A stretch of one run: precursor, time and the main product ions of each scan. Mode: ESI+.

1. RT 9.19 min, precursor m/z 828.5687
86.0959[13], 146.9811[26], 184.0725[99],
185.0744[6], 441.2353[3], 478.3294[4],
513.2343[4], 623.5036[13], 624.4903[4],
645.4845[91], 646.4879[47], 647.4943[15],
648.5046[6], 769.4775[100], 770.4789[46],
771.4859[12], 772.4771[4]

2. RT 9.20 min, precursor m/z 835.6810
86.0959[4], 117.0922[3], 146.9811[4],
184.0726[100], 185.0741[4], 409.1876[3],
478.3308[4], 550.3302[5], 648.5023[4],
652.5968[8], 653.5565[6], 697.5273[9],
698.5327[3], 773.5175[4], 774.5085[3],
774.5844[5], 776.5900[14], 777.5963[7],
778.6022[9], 779.5226[5], 779.5935[4],
780.5528[4], 831.5359[3], 831.5836[6],
832.5760[14], 833.5916[7]

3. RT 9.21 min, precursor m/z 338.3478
67.0541[22], 69.0699[75], 71.0854[20],
72.0812[13], 79.0537[30], 81.0693[48],
83.0487[13], 83.0851[100], 85.1006[15],
86.0598[27], 86.0960[12], 91.0539[12],
93.0694[55], 95.0849[71], 97.0642[51],
97.1005[75], 100.0751[43], 100.1110[9],
107.0845[60], 109.1001[42], 111.0794[36],
111.1158[23], 114.0910[30], 121.1004[38],
123.1154[12], 125.0947[27], 128.1064[22],
135.1156[63], 139.1109[17], 142.1226[9],
149.1311[34], 153.1264[8], 163.1468[14],
177.1616[11], 296.3295[16], 303.3034[15]

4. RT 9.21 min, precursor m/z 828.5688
86.0957[10], 146.9806[28], 184.0721[79],
185.0732[5], 441.2338[3], 478.3299[5],
513.2328[5], 623.5052[14], 624.5027[6],
645.4826[91], 646.4869[45], 647.4977[13],
648.5066[3], 697.5269[3], 769.4748[100],
770.4794[45], 771.4877[13], 772.5009[4]

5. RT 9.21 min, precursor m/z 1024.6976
264.2684[17], 502.4973[10], 503.4954[5],
520.5075[100], 521.5114[33], 522.5118[7],
538.5146[5], 682.5596[7], 828.5458[4],
844.6167[7], 1006.6627[15], 1007.6671[9]

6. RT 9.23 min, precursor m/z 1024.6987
264.2664[19], 265.2681[6], 502.4986[19],
503.4986[4], 504.5182[3], 520.5078[100],
521.5079[29], 522.5103[8], 538.5142[9],
539.5186[4], 682.5638[6], 769.4777[4],
828.5554[16], 829.5480[4], 844.6020[6],
1006.6694[10], 1007.6722[9], 1008.6718[4]

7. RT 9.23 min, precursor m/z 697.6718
146.9812[4], 184.0737[11], 360.3223[100],
361.3259[23], 514.4557[19], 515.4593[6],
638.4501[17], 639.4566[5]

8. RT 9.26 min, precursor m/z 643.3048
361.2310[100], 641.4664[48]

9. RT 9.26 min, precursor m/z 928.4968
133.0833[15], 146.9820[16], 184.0732[55],
191.1248[15], 289.9835[19], 300.1747[15],
303.9836[16], 305.1813[14], 305.9818[100],
306.9815[23], 307.9784[19], 478.3258[21],
602.2513[25], 758.5761[26], 767.4914[14],
806.5588[27], 807.5672[18], 926.4821[14]

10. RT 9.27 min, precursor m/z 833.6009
86.0947[5], 146.9817[17], 184.0721[100],
185.0770[4], 478.3234[4], 550.3281[6],
625.5048[3], 645.4886[6], 646.4876[38],
647.4899[21], 648.4971[4], 649.5170[5],
770.4786[28], 771.4861[20], 772.4929[4],
773.5095[4], 776.5860[4], 777.5851[5],
829.5544[47], 830.5596[29], 831.5654[9]

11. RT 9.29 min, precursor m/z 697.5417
86.0967[12], 184.0719[100], 213.1141[5],
251.0873[6], 263.2299[8], 337.2747[25],
339.2864[6], 360.3226[68], 361.3259[14],
386.2340[7], 460.2977[6], 514.4600[81],
515.4529[21], 638.4529[46], 639.4587[21],
653.1930[6], 661.4422[9], 663.4359[5],
664.4512[6], 695.5154[5]

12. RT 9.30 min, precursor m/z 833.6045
86.0956[3], 146.9800[11], 184.0723[100],
185.0760[7], 645.4777[5], 646.4866[20],
647.4963[10], 648.4980[4], 770.4763[17],
771.4882[10], 773.5055[4], 776.5944[4],
829.5548[22], 830.5566[15], 831.5600[6]

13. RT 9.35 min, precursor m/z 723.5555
86.0968[6], 97.0663[4], 107.0832[4],
109.1035[4], 119.0858[4], 120.9600[5],
135.1164[4], 145.1218[5], 146.9807[18],
175.1504[5], 184.0725[50], 185.0756[4],
199.0900[4], 206.0517[4], 269.2286[4],
337.2731[6], 339.2901[5], 361.2712[17],
364.2618[9], 530.1176[4], 540.4736[100],
541.4785[40], 542.4836[17], 544.5026[6],
559.5172[4], 581.4805[4], 583.5054[4],
585.5211[19], 586.5090[5], 663.4595[5],
664.4645[91], 665.4689[51], 666.4716[13],
667.4812[8], 679.4611[12], 685.4368[5]

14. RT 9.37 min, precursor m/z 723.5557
86.0972[9], 146.9799[17], 164.0049[3],
184.0729[28], 279.2672[4], 339.2928[3],
361.2761[9], 364.2596[3], 540.4728[100],
541.4764[42], 542.4814[9], 544.4963[3],
585.5181[12], 586.5294[4], 664.4669[99],
665.4688[34], 666.4745[10], 679.4712[8]

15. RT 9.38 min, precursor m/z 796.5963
89.0575[4], 133.0846[3], 184.0729[100],
185.0738[5], 618.6108[3], 651.5339[24],
652.5368[21], 653.5401[9], 780.5651[4],
780.6641[3], 782.6754[4], 792.5886[7],
793.5841[10], 794.5687[30]

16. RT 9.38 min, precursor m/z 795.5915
184.0721[100], 185.0753[6], 651.5321[25],
652.5401[15], 653.5355[5]

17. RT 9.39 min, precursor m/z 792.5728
184.0725[100], 185.0754[9], 651.5357[20],
652.5367[11], 731.4970[5], 788.6104[5],
789.6192[5], 790.5723[4]

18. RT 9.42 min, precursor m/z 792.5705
184.0719[100], 185.0750[9], 651.5321[24],
652.5377[12], 653.5398[3], 723.5392[4],
731.4935[4], 788.6148[3], 790.5694[4]

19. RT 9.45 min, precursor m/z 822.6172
86.0962[6], 146.9810[5], 184.0720[100],
185.0758[6], 186.0773[3], 305.9802[18],
306.9819[4], 645.4880[10], 769.4688[12]

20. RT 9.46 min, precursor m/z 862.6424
184.0728[11], 252.2676[4], 264.2682[74],
265.2699[13], 282.2780[9], 490.4934[4],
502.4969[22], 503.4992[8], 520.5074[100],
521.5100[36], 522.5110[6], 664.4621[4],
682.5593[4], 723.5379[4], 724.5375[5],
806.5604[4], 844.6108[20], 845.6238[10],
846.6154[3]

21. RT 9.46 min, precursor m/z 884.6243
89.0576[28], 159.1379[21], 184.0734[74],
185.0680[19], 262.0582[37], 297.9330[22],
305.9752[67], 645.4891[25], 723.5359[21],
769.4817[25], 770.4717[21], 828.5536[100],
829.5502[49], 880.4631[41], 881.4686[40]

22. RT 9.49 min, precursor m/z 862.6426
184.0722[4], 264.2677[65], 265.2710[9],
282.2780[9], 490.4963[4], 502.4970[18],
503.4980[8], 504.5111[3], 520.5070[100],
521.5097[37], 522.5145[6], 538.5166[3],
682.5572[3], 844.6125[20], 845.6159[12],
846.6159[3]

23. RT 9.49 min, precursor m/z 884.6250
86.0958[23], 131.1041[18], 147.1035[25],
184.0722[100], 185.0741[25], 283.9960[34],
305.9850[40], 328.1969[23], 625.5180[17],
627.5255[20], 645.4832[21], 766.4532[17],
769.4813[20], 770.4691[18], 828.5464[57],
829.5402[35], 830.5626[34], 880.4993[18],
881.4875[22]

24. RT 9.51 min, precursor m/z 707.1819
124.9994[4], 184.0724[100], 185.0767[16],
186.0784[7]

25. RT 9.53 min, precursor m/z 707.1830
184.0726[100], 185.0762[23], 186.0774[7]

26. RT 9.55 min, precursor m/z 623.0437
331.9514[8], 351.9603[9], 353.9545[5],
393.9690[17], 413.9807[10], 415.9691[6],
455.9831[12], 457.9796[6], 475.9943[13],
477.9875[35], 540.0030[100], 541.0100[10],
558.0127[29], 621.4976[5]

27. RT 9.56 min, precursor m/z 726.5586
81.0675[4], 86.0965[5], 95.0844[4],
133.0847[3], 146.9789[4], 184.0717[88],
337.2723[100], 338.2742[21], 339.2892[6],
340.2844[4], 390.2758[8], 392.2897[10],
540.4748[30], 541.4753[16], 542.4901[6],
585.5228[9], 586.5296[6], 589.5111[3],
664.4589[23], 665.4676[13], 666.4742[6],
667.4765[3], 685.4398[3], 723.5394[19],
724.5389[6]

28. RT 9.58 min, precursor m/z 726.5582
86.0964[4], 97.1004[3], 109.1012[4],
133.0868[4], 146.9806[6], 184.0720[79],
307.2965[4], 337.2722[100], 338.2723[22],
339.2840[6], 361.2683[3], 390.2735[15],
392.2896[4], 540.4717[23], 541.4767[9],
542.4819[4], 585.5240[9], 587.5378[4],
664.4617[22], 665.4742[8], 666.4787[6],
685.4424[3], 723.5378[10], 724.5319[7]

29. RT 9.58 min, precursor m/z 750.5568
97.1012[7], 117.0708[5], 120.9641[8],
133.1018[9], 135.1151[7], 155.1759[5],
164.0070[26], 169.0810[5], 184.0720[100],
185.0755[12], 186.0779[7], 269.2276[7],
307.2969[13], 330.2834[6], 359.2563[24],
360.2583[5], 361.2718[20], 362.2768[7],
364.2628[14], 365.2658[5], 387.2867[38],
390.2782[7], 392.2922[7], 459.3858[6],
570.5125[5], 585.5178[5], 609.5196[7],
611.5388[25], 612.5341[11], 694.5273[5],
705.4778[9], 706.4944[5], 708.5004[5],
747.5721[6], 747.9416[5], 748.5179[9]

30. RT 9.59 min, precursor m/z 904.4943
86.0945[5], 184.0732[15], 283.0208[11],
303.9900[14], 305.9797[100], 306.9752[8],
307.9719[5], 478.3214[6], 602.2584[9],
619.4714[7], 802.5247[7], 804.5573[5],
835.6539[7], 901.4876[5], 901.6285[6],
902.4842[8]

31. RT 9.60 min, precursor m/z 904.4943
86.0961[10], 184.0707[17], 191.1252[8],
229.1611[6], 266.1818[7], 266.9886[5],
283.0257[7], 305.9783[100], 306.9856[12],
333.2112[6], 599.4585[5], 602.2477[10],
603.2567[9], 604.2409[5], 780.5574[5],
803.5524[7]

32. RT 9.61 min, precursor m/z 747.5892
184.0719[100], 185.0761[10], 186.0756[4],
359.2596[9], 360.2589[4], 361.2743[5],
364.2531[5], 387.2897[14], 388.2939[4],
609.5173[4], 611.5375[9], 743.5743[4],
744.5554[36], 745.5535[16], 745.6281[6]

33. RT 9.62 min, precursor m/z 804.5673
86.0960[5], 146.9808[12], 184.0722[100],
185.0753[4], 599.4998[4], 621.4822[29],
622.4866[14], 623.4940[4], 745.4754[29],
746.4787[13], 747.4854[4]

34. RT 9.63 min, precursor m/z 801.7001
86.0956[6], 146.9800[17], 184.0721[100],
185.0753[4], 599.5026[7], 600.5070[3],
621.4838[53], 622.4874[18], 623.4977[5],
745.4764[47], 746.4774[15], 747.4861[5]

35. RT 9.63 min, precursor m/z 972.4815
621.4781[11], 632.6356[5], 745.4730[17],
746.4882[10], 747.4739[4], 804.5486[100],
805.5530[55], 806.5627[25], 807.5654[6],
830.5671[4], 832.5833[6], 833.5756[4],
856.5834[13], 857.6046[4]

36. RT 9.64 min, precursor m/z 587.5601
184.0727[46], 193.0815[56], 558.0072[36],
585.3055[42], 585.4380[100], 585.4844[47]

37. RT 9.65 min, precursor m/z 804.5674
86.0961[6], 146.9807[23], 184.0723[100],
185.0764[6], 599.5006[8], 621.4833[53],
622.4865[22], 623.4948[7], 745.4754[43],
746.4796[21], 747.4834[7]

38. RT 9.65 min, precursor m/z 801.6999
86.0960[12], 146.9807[34], 184.0721[100],
185.0754[6], 313.2699[4], 599.4996[12],
600.5045[5], 621.4839[80], 622.4860[29],
623.4893[6], 745.4751[85], 746.4808[30],
747.4859[7]

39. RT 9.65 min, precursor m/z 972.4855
86.0881[3], 146.9821[5], 621.4865[8],
623.4988[4], 647.8417[4], 745.4755[20],
746.4792[15], 804.5460[100], 805.5515[65],
806.5543[12], 807.5619[5], 828.5452[8],
832.5919[4], 836.6258[4], 856.5886[5],
969.4970[4]

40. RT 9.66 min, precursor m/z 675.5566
86.0969[6], 124.9997[3], 184.0720[100],
185.0748[5], 197.0742[3], 338.3410[5],
515.4291[4], 585.5273[5], 586.5368[4],
641.4771[5], 673.5416[6]

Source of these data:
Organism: Homo sapiens
MS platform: maXis
Preparation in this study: Stool extracted overnight at 4 C in 70% methanol with sulfamethoxazole standard, diluted 1:4; Kinetex C18 UPLC, Bruker maxis qTOF, positive mode, data-dependent MS2.
Sample: material: blood serum; clinical group: inflammatory bowel disease
Project: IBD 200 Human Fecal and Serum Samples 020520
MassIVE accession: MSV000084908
